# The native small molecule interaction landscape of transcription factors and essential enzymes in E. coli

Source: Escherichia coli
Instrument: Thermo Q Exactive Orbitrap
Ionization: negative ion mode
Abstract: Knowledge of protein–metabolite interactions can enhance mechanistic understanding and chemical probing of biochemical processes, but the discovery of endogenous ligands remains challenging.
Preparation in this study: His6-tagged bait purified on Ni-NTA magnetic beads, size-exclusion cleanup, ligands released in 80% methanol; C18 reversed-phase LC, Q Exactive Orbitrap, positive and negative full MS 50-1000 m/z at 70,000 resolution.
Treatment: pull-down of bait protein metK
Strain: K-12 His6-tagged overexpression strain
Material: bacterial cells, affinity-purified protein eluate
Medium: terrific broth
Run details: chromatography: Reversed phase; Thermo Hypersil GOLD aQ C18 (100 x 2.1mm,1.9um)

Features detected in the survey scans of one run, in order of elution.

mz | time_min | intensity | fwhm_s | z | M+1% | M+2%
251.128 | 3.96 | 1.3e4 | 12 | - | - | -
202.108 | 4.00 | 3.6e4 | 26 | - | - | -
325.165 | 4.00 | 3.5e4 | 6 | - | - | -
134.046 | 4.00 | 1.6e4 | 8 | - | - | -
1381.969 | 4.00 | 1.4e4 | 24 | - | - | -
351.166 | 4.03 | 3.3e4 | 15 | - | - | -
212.092 | 4.03 | 1.9e4 | 152 | - | - | -
162.981 | 4.03 | 1.4e4 | 29 | - | - | -
171.847 | 4.03 | 1.3e4 | 8 | - | - | -
210.113 | 4.05 | 4.0e4 | 22 | - | - | -
250.072 | 4.05 | 2.2e4 | 8 | - | - | -
193.035 | 4.05 | 1.7e4 | 49 | - | - | -
210.040 | 4.05 | 1.5e4 | 22 | - | - | -
245.066 | 4.05 | 1.5e4 | 35 | - | - | -
350.839 | 4.05 | 1.3e4 | 15 | - | - | -
107.016 | 4.05 | 1.2e4 | 17 | - | - | -
170.035 | 4.07 | 2.5e4 | 97 | - | - | -
109.039 | 4.07 | 1.8e4 | 90 | - | - | -
257.239 | 4.07 | 1.5e4 | 128 | - | - | -
226.108 | 4.07 | 1.3e4 | 12 | - | - | -
215.009 | 4.07 | 1.3e4 | 12 | - | - | -
249.097 | 4.07 | 1.2e4 | 10 | - | - | -
355.340 | 4.09 | 1.5e4 | 133 | - | - | -
159.083 | 4.09 | 1.4e4 | 8 | - | - | -
166.123 | 4.11 | 3.6e4 | 18 | - | - | -
349.186 | 4.11 | 3.2e4 | 20 | - | - | -
287.150 | 4.11 | 2.4e4 | 42 | - | - | -
141.110 | 4.11 | 2.1e4 | 10 | - | - | -
233.924 | 4.11 | 2.1e4 | 68 | - | - | -
317.124 | 4.11 | 1.8e4 | 69 | - | - | -
168.102 | 4.11 | 1.8e4 | 70 | - | - | -
132.899 | 4.11 | 1.8e4 | 14 | - | - | -
226.071 | 4.11 | 1.7e4 | 13 | - | - | -
188.100 | 4.11 | 1.7e4 | 110 | - | - | -
197.902 | 4.11 | 1.6e4 | 12 | - | - | -
319.139 | 4.11 | 1.5e4 | 17 | - | - | -
125.899 | 4.13 | 1.1e5 | 88 | - | - | -
155.946 | 4.13 | 5.8e4 | 240 | - | - | -
309.170 | 4.13 | 5.6e4 | 8 | - | - | -
194.939 | 4.13 | 3.9e4 | 292 | - | - | -
214.144 | 4.13 | 2.8e4 | 8 | - | - | -
331.139 | 4.13 | 2.5e4 | 138 | - | - | -
409.207 | 4.13 | 2.3e4 | 29 | - | - | -
195.029 | 4.13 | 1.7e4 | 13 | - | - | -
193.050 | 4.13 | 1.5e4 | 8 | - | - | -
187.115 | 4.13 | 1.4e4 | 46 | - | - | -
116.894 | 4.13 | 1.2e4 | 9 | - | - | -
235.082 | 4.13 | 1.2e4 | 6 | - | - | -
116.042 | 4.15 | 1.4e4 | 13 | - | - | -
285.098 | 4.17 | 1.5e4 | 17 | - | - | -
405.212 | 4.20 | 2.8e4 | 27 | - | - | -
195.050 | 4.20 | 1.5e4 | 29 | - | - | -
214.942 | 4.20 | 1.4e4 | 35 | - | - | -
195.138 | 4.22 | 1.5e4 | 13 | - | - | -
343.139 | 4.22 | 1.5e4 | 12 | - | - | -
171.847 | 4.24 | 1.5e4 | 10 | - | - | -
293.175 | 4.24 | 1.4e4 | 23 | - | - | -
402.883 | 4.24 | 1.3e4 | 9 | - | - | -
393.213 | 4.26 | 5.3e4 | 18 | - | - | -
311.186 | 4.26 | 5.1e4 | 6 | - | - | -
207.102 | 4.26 | 1.5e4 | 17 | - | - | -
231.123 | 4.26 | 1.1e4 | 13 | - | - | -
131.053 | 4.28 | 2.0e4 | 235 | - | - | -
127.014 | 4.28 | 1.7e4 | 175 | - | - | -
141.029 | 4.28 | 1.2e4 | 12 | - | - | -
137.096 | 4.30 | 1.5e4 | 31 | - | - | -
194.045 | 4.32 | 9.7e4 | 9 | - | - | -
121.031 | 4.32 | 3.9e4 | 73 | - | - | -
180.066 | 4.32 | 2.2e4 | 195 | - | - | -
225.185 | 4.32 | 1.8e4 | 158 | - | - | -
250.144 | 4.32 | 1.5e4 | 41 | - | - | -
219.050 | 4.32 | 1.3e4 | 22 | - | - | -
149.096 | 4.32 | 1.2e4 | 5 | - | - | -
226.006 | 4.34 | 2.5e4 | 165 | - | - | -
167.107 | 4.34 | 1.6e4 | 35 | - | - | -
330.308 | 4.34 | 1.6e4 | 52 | - | - | -
230.946 | 4.34 | 1.3e4 | 5 | - | - | -
187.133 | 4.39 | 3.1e4 | 163 | - | - | -
195.029 | 4.39 | 1.6e4 | 9 | - | - | -
281.160 | 4.39 | 1.6e4 | 19 | - | - | -
343.176 | 4.39 | 1.3e4 | 10 | - | - | -
407.228 | 4.41 | 1.6e4 | 15 | - | - | -
247.072 | 4.43 | 2.7e4 | 5 | - | - | -
201.149 | 4.43 | 1.3e4 | 20 | - | - | -
162.048 | 4.45 | 1.6e4 | 35 | - | - | -
209.154 | 4.45 | 1.2e4 | 17 | - | - | -
198.113 | 4.47 | 1.2e5 | 8 | - | - | -
154.123 | 4.47 | 2.7e4 | 6 | - | - | -
216.830 | 4.47 | 2.3e4 | 95 | - | - | -
227.004 | 4.47 | 1.8e4 | 78 | - | - | -
230.945 | 4.47 | 1.5e4 | 12 | - | - | -
232.924 | 4.49 | 1.2e5 | 156 | - | - | -
146.986 | 4.49 | 7.1e4 | 22 | - | - | -
235.072 | 4.49 | 5.4e4 | 6 | - | - | -
210.983 | 4.49 | 2.6e4 | 24 | - | - | -
194.988 | 4.49 | 1.9e4 | 50 | - | - | -
327.145 | 4.49 | 1.7e4 | 35 | - | - | -
130.991 | 4.49 | 1.6e4 | 17 | - | - | -
214.942 | 4.49 | 1.6e4 | 15 | - | - | -
176.894 | 4.49 | 1.5e4 | 23 | - | - | -
189.127 | 4.49 | 1.5e4 | 22 | - | - | -
135.047 | 4.52 | 1.9e4 | 13 | - | - | -
245.139 | 4.52 | 1.4e4 | 24 | - | - | -
150.063 | 4.54 | 1.5e4 | 28 | - | - | -
233.190 | 4.54 | 1.5e4 | 68 | - | - | -
187.115 | 4.56 | 1.6e4 | 41 | - | - | -
270.215 | 4.56 | 1.3e4 | 13 | - | - | -
162.981 | 4.56 | 1.3e4 | 12 | - | - | -
237.134 | 4.58 | 1.9e4 | 218 | - | - | -
311.150 | 4.58 | 1.4e4 | 15 | - | - | -
154.964 | 4.58 | 1.3e4 | 31 | - | - | -
278.132 | 4.58 | 1.2e4 | 24 | - | - | -
117.045 | 4.60 | 1.4e4 | 23 | - | - | -
226.071 | 4.62 | 5.8e4 | 10 | - | - | -
279.087 | 4.62 | 3.0e4 | 5 | - | - | -
357.191 | 4.62 | 1.3e4 | 9 | - | - | -
228.160 | 4.64 | 1.3e5 | 8 | - | - | -
451.254 | 4.64 | 2.8e4 | 23 | - | - | -
207.138 | 4.66 | 7.1e4 | 18 | - | - | -
173.117 | 4.66 | 3.8e4 | 376 | - | - | -
257.175 | 4.66 | 2.1e4 | 5 | - | - | -
257.239 | 4.66 | 1.7e4 | 36 | - | - | -
215.164 | 4.66 | 1.6e4 | 43 | - | - | -
195.138 | 4.66 | 1.5e4 | 29 | - | - | -
188.100 | 4.69 | 1.5e4 | 35 | - | - | -
211.169 | 4.69 | 1.4e4 | 6 | - | - | -
150.956 | 4.71 | 1.6e4 | 28 | - | - | -
226.108 | 4.71 | 1.5e4 | 31 | - | - | -
405.213 | 4.71 | 1.5e4 | 28 | - | - | -
165.058 | 4.73 | 1.2e5 | 8 | - | - | -
109.039 | 4.73 | 1.8e4 | 19 | - | - | -
302.985 | 4.75 | 2.1e4 | 106 | - | - | -
359.171 | 4.75 | 1.9e4 | 95 | - | - | -
116.042 | 4.75 | 1.5e4 | 6 | - | - | -
285.170 | 4.75 | 1.5e4 | 10 | - | - | -
357.155 | 4.75 | 1.5e4 | 15 | - | - | -
116.894 | 4.75 | 1.4e4 | 18 | - | - | -
270.903 | 4.75 | 1.4e4 | 17 | - | - | -
182.008 | 4.77 | 4.9e4 | 12 | - | - | -
271.155 | 4.77 | 1.6e4 | 23 | - | - | -
225.185 | 4.77 | 1.5e4 | 15 | - | - | -
281.139 | 4.77 | 1.5e4 | 35 | - | - | -
300.018 | 4.77 | 1.5e4 | 8 | - | - | -
209.154 | 4.77 | 1.4e4 | 12 | - | - | -
271.228 | 4.77 | 1.4e4 | 17 | - | - | -
186.981 | 4.79 | 1.7e4 | 17 | - | - | -
167.107 | 4.79 | 1.6e4 | 40 | - | - | -
281.160 | 4.79 | 1.3e4 | 6 | - | - | -
214.942 | 4.81 | 1.8e4 | 17 | - | - | -
144.054 | 4.81 | 1.5e4 | 20 | - | - | -
285.207 | 4.84 | 2.6e4 | 10 | - | - | -
150.055 | 4.84 | 2.2e4 | 218 | - | - | -
456.803 | 4.84 | 1.7e4 | 78 | - | - | -
341.288 | 4.84 | 1.7e4 | 15 | - | - | -
309.170 | 4.88 | 1.8e4 | 10 | - | - | -
221.066 | 4.88 | 1.5e4 | 27 | - | - | -
207.050 | 4.90 | 2.2e4 | 188 | - | - | -
181.050 | 4.90 | 1.9e4 | 246 | - | - | -
189.127 | 4.90 | 1.8e4 | 19 | - | - | -
215.009 | 4.90 | 1.3e4 | 8 | - | - | -
134.972 | 4.90 | 1.3e4 | 8 | - | - | -
204.087 | 4.94 | 1.7e4 | 41 | - | - | -
269.078 | 4.94 | 1.5e4 | 13 | - | - | -
125.899 | 4.96 | 9.5e4 | 66 | - | - | -
201.149 | 4.96 | 2.1e4 | 29 | - | - | -
325.165 | 4.96 | 1.7e4 | 55 | - | - | -
307.139 | 4.96 | 1.5e4 | 14 | - | - | -
242.103 | 4.96 | 1.5e4 | 17 | - | - | -
118.941 | 4.98 | 1.6e4 | 42 | - | - | -
315.181 | 5.01 | 2.2e4 | 71 | - | - | -
327.145 | 5.01 | 1.9e4 | 18 | - | - | -
230.945 | 5.01 | 1.9e4 | 26 | - | - | -
234.932 | 5.01 | 1.8e4 | 209 | - | - | -
152.985 | 5.01 | 1.7e4 | 82 | - | - | -
281.139 | 5.01 | 1.7e4 | 18 | - | - | -
171.847 | 5.01 | 1.7e4 | 36 | - | - | -
317.124 | 5.03 | 1.7e4 | 20 | - | - | -
357.192 | 5.03 | 1.6e4 | 17 | - | - | -
371.171 | 5.03 | 1.5e4 | 19 | - | - | -
134.046 | 5.03 | 1.4e4 | 9 | - | - | -
313.931 | 5.05 | 3.5e4 | 34 | - | - | -
250.144 | 5.05 | 1.7e4 | 13 | - | - | -
259.155 | 5.05 | 1.5e4 | 17 | - | - | -
162.981 | 5.07 | 1.6e4 | 17 | - | - | -
191.070 | 5.07 | 1.3e4 | 14 | - | - | -
290.893 | 5.09 | 2.7e4 | 25 | - | - | -
297.170 | 5.09 | 1.9e4 | 36 | - | - | -
166.992 | 5.09 | 1.9e4 | 6 | - | - | -
205.035 | 5.09 | 1.5e4 | 9 | - | - | -
155.030 | 5.11 | 4.4e4 | 6 | - | - | -
176.935 | 5.11 | 4.1e4 | 17 | - | - | -
171.977 | 5.11 | 3.0e4 | 173 | - | - | -
271.191 | 5.11 | 2.8e4 | 8 | - | - | -
180.841 | 5.11 | 2.6e4 | 41 | - | - | -
391.197 | 5.11 | 2.2e4 | 120 | - | - | -
127.002 | 5.11 | 1.8e4 | 170 | - | - | -
249.098 | 5.11 | 1.7e4 | 36 | - | - | -
287.150 | 5.11 | 1.7e4 | 29 | - | - | -
293.175 | 5.11 | 1.6e4 | 18 | - | - | -
355.176 | 5.11 | 1.5e4 | 14 | - | - | -
116.042 | 5.11 | 1.3e4 | 11 | - | - | -
178.843 | 5.13 | 2.7e4 | 29 | - | - | -
172.974 | 5.13 | 2.3e4 | 199 | - | - | -
341.160 | 5.13 | 2.1e4 | 83 | - | - | -
368.871 | 5.13 | 2.1e4 | 24 | - | - | -
219.050 | 5.13 | 1.7e4 | 43 | - | - | -
196.895 | 5.13 | 1.7e4 | 10 | - | - | -
300.018 | 5.15 | 2.8e4 | 39 | - | - | -
174.961 | 5.15 | 1.8e4 | 14 | - | - | -
343.139 | 5.15 | 1.6e4 | 19 | - | - | -
149.096 | 5.18 | 1.4e4 | 13 | - | - | -
217.853 | 5.20 | 7.3e4 | 25 | - | - | -
256.846 | 5.20 | 4.9e4 | 18 | - | - | -
214.859 | 5.20 | 4.0e4 | 24 | - | - | -
131.016 | 5.20 | 2.7e4 | 316 | - | - | -
294.830 | 5.20 | 2.1e4 | 13 | - | - | -
207.102 | 5.20 | 1.8e4 | 33 | - | - | -
221.117 | 5.20 | 1.6e4 | 37 | - | - | -
119.052 | 5.22 | 1.2e5 | 75 | - | - | -
278.828 | 5.22 | 2.1e4 | 15 | - | - | -
132.065 | 5.22 | 1.7e4 | 13 | - | - | -
271.228 | 5.22 | 1.5e4 | 18 | - | - | -
146.081 | 5.24 | 3.3e4 | 327 | - | - | -
210.040 | 5.24 | 1.8e4 | 17 | - | - | -
194.988 | 5.24 | 1.7e4 | 14 | - | - | -
210.113 | 5.24 | 1.6e4 | 15 | - | - | -
269.176 | 5.26 | 1.8e4 | 20 | - | - | -
158.992 | 5.28 | 2.1e4 | 110 | - | - | -
351.860 | 5.28 | 2.0e4 | 29 | - | - | -
218.852 | 5.28 | 1.9e4 | 11 | - | - | -
283.191 | 5.28 | 1.9e4 | 23 | - | - | -
343.176 | 5.28 | 1.9e4 | 17 | - | - | -
139.050 | 5.28 | 1.8e4 | 209 | - | - | -
157.013 | 5.28 | 1.6e4 | 13 | - | - | -
311.150 | 5.28 | 1.5e4 | 18 | - | - | -
135.893 | 5.30 | 1.2e5 | 29 | - | - | -
178.902 | 5.30 | 8.9e4 | 105 | - | - | -
176.894 | 5.30 | 2.9e4 | 70 | - | - | -
197.902 | 5.30 | 2.9e4 | 89 | - | - | -
241.870 | 5.30 | 2.6e4 | 24 | - | - | -
144.102 | 5.30 | 2.2e4 | 13 | - | - | -
138.909 | 5.30 | 2.1e4 | 68 | - | - | -
338.795 | 5.30 | 1.9e4 | 13 | - | - | -
271.082 | 5.30 | 1.5e4 | 9 | - | - | -
300.810 | 5.32 | 2.1e4 | 18 | - | - | -
359.207 | 5.32 | 1.7e4 | 5 | - | - | -
330.308 | 5.32 | 1.7e4 | 25 | - | - | -
206.897 | 5.32 | 1.5e4 | 15 | - | - | -
240.087 | 5.35 | 5.2e4 | 19 | - | - | -
193.086 | 5.35 | 2.3e4 | 281 | - | - | -
343.139 | 5.35 | 1.6e4 | 23 | - | - | -
168.056 | 5.35 | 1.5e4 | 18 | - | - | -
171.847 | 5.35 | 1.4e4 | 17 | - | - | -
137.096 | 5.35 | 1.4e4 | 19 | - | - | -
225.185 | 5.37 | 1.7e4 | 34 | - | - | -
204.946 | 5.39 | 5.3e4 | 5 | - | - | -
123.007 | 5.39 | 3.6e4 | 380 | - | - | -
181.013 | 5.39 | 1.4e4 | 5 | - | - | -
270.215 | 5.41 | 1.2e4 | 8 | - | - | -
221.066 | 5.43 | 1.4e4 | 10 | - | - | -
170.035 | 5.45 | 1.7e4 | 45 | - | - | -
195.029 | 5.45 | 1.6e4 | 14 | - | - | -
285.171 | 5.45 | 1.5e4 | 9 | - | - | -
156.920 | 5.47 | 5.9e4 | 71 | - | - | -
244.874 | 5.47 | 5.4e4 | 60 | - | - | -
343.212 | 5.47 | 1.9e4 | 8 | - | - | -
223.097 | 5.47 | 1.6e4 | 102 | - | - | -
309.170 | 5.47 | 1.5e4 | 33 | - | - | -
284.867 | 5.49 | 4.9e4 | 52 | - | - | -
285.207 | 5.52 | 2.4e4 | 6 | - | - | -
324.860 | 5.52 | 1.6e4 | 9 | - | - | -
271.082 | 5.52 | 1.6e4 | 17 | - | - | -
216.830 | 5.52 | 1.3e4 | 9 | - | - | -
179.074 | 5.54 | 9.2e4 | 6 | - | - | -
215.164 | 5.54 | 5.6e4 | 10 | - | - | -
224.092 | 5.54 | 1.5e4 | 8 | - | - | -
109.028 | 5.54 | 1.4e4 | 10 | - | - | -
118.040 | 5.58 | 2.9e4 | 300 | - | - | -
187.115 | 5.60 | 1.6e4 | 22 | - | - | -
122.966 | 5.62 | 7.0e4 | 43 | - | - | -
160.083 | 5.62 | 2.9e4 | 24 | - | - | -
390.831 | 5.62 | 2.6e4 | 43 | - | - | -
150.008 | 5.62 | 2.5e4 | 78 | - | - | -
144.974 | 5.62 | 2.2e4 | 29 | - | - | -
147.080 | 5.62 | 1.7e4 | 19 | - | - | -
277.144 | 5.64 | 8.1e4 | 6 | - | - | -
165.091 | 5.64 | 2.0e4 | 48 | - | - | -
180.102 | 5.64 | 1.4e4 | 14 | - | - | -
161.063 | 5.66 | 2.6e4 | 72 | - | - | -
299.186 | 5.66 | 2.4e4 | 59 | - | - | -
456.803 | 5.69 | 2.0e4 | 25 | - | - | -
389.181 | 5.69 | 1.8e4 | 15 | - | - | -
224.915 | 5.69 | 1.6e4 | 34 | - | - | -
343.176 | 5.71 | 1.6e4 | 10 | - | - | -
233.190 | 5.71 | 1.6e4 | 14 | - | - | -
400.867 | 5.73 | 5.4e4 | 31 | - | - | -
174.949 | 5.73 | 1.7e4 | 11 | - | - | -
546.824 | 5.75 | 1.5e4 | 14 | - | - | -
180.988 | 5.77 | 6.8e4 | 20 | - | - | -
184.967 | 5.77 | 4.6e4 | 40 | - | - | -
294.903 | 5.77 | 3.9e4 | 37 | - | - | -
166.956 | 5.77 | 3.0e4 | 43 | - | - | -
440.860 | 5.77 | 2.8e4 | 28 | - | - | -
158.992 | 5.77 | 2.0e4 | 17 | - | - | -
139.050 | 5.77 | 1.9e4 | 48 | - | - | -
150.956 | 5.77 | 1.9e4 | 39 | - | - | -
181.013 | 5.77 | 1.6e4 | 13 | - | - | -
362.890 | 5.77 | 1.6e4 | 11 | - | - | -
251.128 | 5.77 | 1.4e4 | 9 | - | - | -
334.896 | 5.79 | 7.1e4 | 36 | - | - | -
188.938 | 5.79 | 6.1e4 | 40 | - | - | -
350.839 | 5.79 | 2.1e4 | 32 | - | - | -
133.065 | 5.79 | 1.7e4 | 14 | - | - | -
207.102 | 5.79 | 1.6e4 | 25 | - | - | -
194.988 | 5.79 | 1.6e4 | 27 | - | - | -
204.087 | 5.79 | 1.4e4 | 23 | - | - | -
190.954 | 5.81 | 2.8e4 | 42 | - | - | -
140.977 | 5.81 | 2.6e4 | 43 | - | - | -
175.087 | 5.81 | 2.0e4 | 17 | - | - | -
296.919 | 5.81 | 2.0e4 | 24 | - | - | -
506.831 | 5.81 | 2.0e4 | 20 | - | - | -
206.949 | 5.81 | 1.7e4 | 32 | - | - | -
216.830 | 5.81 | 1.7e4 | 11 | - | - | -
171.847 | 5.81 | 1.6e4 | 15 | - | - | -
302.985 | 5.92 | 1.8e4 | 47 | - | - | -
195.029 | 5.92 | 1.8e4 | 33 | - | - | -
300.018 | 5.92 | 1.4e4 | 9 | - | - | -
135.047 | 5.94 | 2.1e4 | 22 | - | - | -
221.066 | 5.94 | 1.8e4 | 17 | - | - | -
311.222 | 5.96 | 2.0e4 | 6 | - | - | -
230.945 | 5.96 | 1.8e4 | 23 | - | - | -
355.176 | 5.96 | 1.5e4 | 6 | - | - | -
237.113 | 5.98 | 3.0e4 | 53 | - | - | -
341.197 | 5.98 | 1.8e4 | 19 | - | - | -
109.028 | 5.98 | 1.7e4 | 11 | - | - | -
145.068 | 6.00 | 1.6e4 | 33 | - | - | -
271.191 | 6.03 | 4.1e4 | 15 | - | - | -
250.144 | 6.03 | 1.7e4 | 37 | - | - | -
125.899 | 6.05 | 1.0e5 | 10 | - | - | -
173.956 | 6.05 | 1.0e5 | 259 | - | - | -
293.124 | 6.05 | 1.8e4 | 14 | - | - | -
188.100 | 6.05 | 1.8e4 | 22 | - | - | -
219.050 | 6.05 | 1.7e4 | 25 | - | - | -
211.060 | 6.05 | 1.6e4 | 10 | - | - | -
234.932 | 6.05 | 1.6e4 | 55 | - | - | -
330.308 | 6.05 | 1.4e4 | 14 | - | - | -
125.034 | 6.07 | 1.7e4 | 38 | - | - | -
137.096 | 6.07 | 1.7e4 | 25 | - | - | -
168.056 | 6.09 | 2.0e4 | 42 | - | - | -
131.053 | 6.09 | 1.9e4 | 22 | - | - | -
387.202 | 6.09 | 1.8e4 | 5 | - | - | -
235.082 | 6.09 | 1.5e4 | 8 | - | - | -
112.998 | 6.11 | 3.3e4 | 345 | - | - | -
169.122 | 6.11 | 3.2e4 | 352 | - | - | -
145.031 | 6.11 | 2.6e4 | 253 | - | - | -
144.054 | 6.11 | 1.7e4 | 32 | - | - | -
289.093 | 6.11 | 1.4e4 | 8 | - | - | -
125.899 | 6.13 | 9.1e4 | 6 | - | - | -
174.954 | 6.13 | 7.2e4 | 250 | - | - | -
156.943 | 6.13 | 4.1e4 | 193 | - | - | -
221.081 | 6.13 | 2.6e4 | 6 | - | - | -
165.003 | 6.13 | 2.3e4 | 191 | - | - | -
212.092 | 6.13 | 2.0e4 | 28 | - | - | -
227.056 | 6.13 | 1.9e4 | 6 | - | - | -
249.098 | 6.13 | 1.9e4 | 23 | - | - | -
281.139 | 6.13 | 1.8e4 | 18 | - | - | -
263.113 | 6.13 | 1.6e4 | 25 | - | - | -
233.190 | 6.13 | 1.6e4 | 15 | - | - | -
166.993 | 6.15 | 5.8e4 | 8 | - | - | -
135.029 | 6.15 | 5.8e4 | 222 | - | - | -
242.220 | 6.15 | 2.5e4 | 315 | - | - | -
144.073 | 6.15 | 2.0e4 | 256 | - | - | -
307.139 | 6.15 | 2.0e4 | 10 | - | - | -
269.078 | 6.15 | 1.9e4 | 38 | - | - | -
189.127 | 6.15 | 1.6e4 | 38 | - | - | -
230.985 | 6.17 | 1.1e5 | 11 | - | - | -
270.207 | 6.17 | 5.2e4 | 6 | - | - | -
147.029 | 6.19 | 6.1e4 | 253 | - | - | -
191.055 | 6.19 | 4.8e4 | 200 | - | - | -
175.024 | 6.19 | 3.9e4 | 144 | - | - | -
195.050 | 6.19 | 2.5e4 | 116 | - | - | -
204.087 | 6.19 | 1.7e4 | 11 | - | - | -
251.128 | 6.19 | 1.6e4 | 11 | - | - | -
327.181 | 6.22 | 7.4e4 | 9 | - | - | -
163.024 | 6.22 | 4.3e4 | 76 | - | - | -
290.893 | 6.22 | 3.6e4 | 32 | - | - | -
118.997 | 6.22 | 3.4e4 | 72 | - | - | -
166.983 | 6.22 | 3.2e4 | 173 | - | - | -
297.170 | 6.22 | 3.2e4 | 34 | - | - | -
176.935 | 6.22 | 3.0e4 | 15 | - | - | -
193.035 | 6.22 | 2.2e4 | 129 | - | - | -
196.884 | 6.22 | 2.1e4 | 8 | - | - | -
152.070 | 6.22 | 2.0e4 | 234 | - | - | -
235.953 | 6.24 | 8.3e4 | 26 | - | - | -
191.019 | 6.24 | 7.2e4 | 49 | - | - | -
208.934 | 6.24 | 4.4e4 | 53 | - | - | -
177.055 | 6.24 | 1.9e4 | 81 | - | - | -
433.244 | 6.24 | 1.8e4 | 20 | - | - | -
193.090 | 6.26 | 1.1e5 | 6 | - | - | -
130.086 | 6.26 | 5.1e4 | 329 | - | - | -
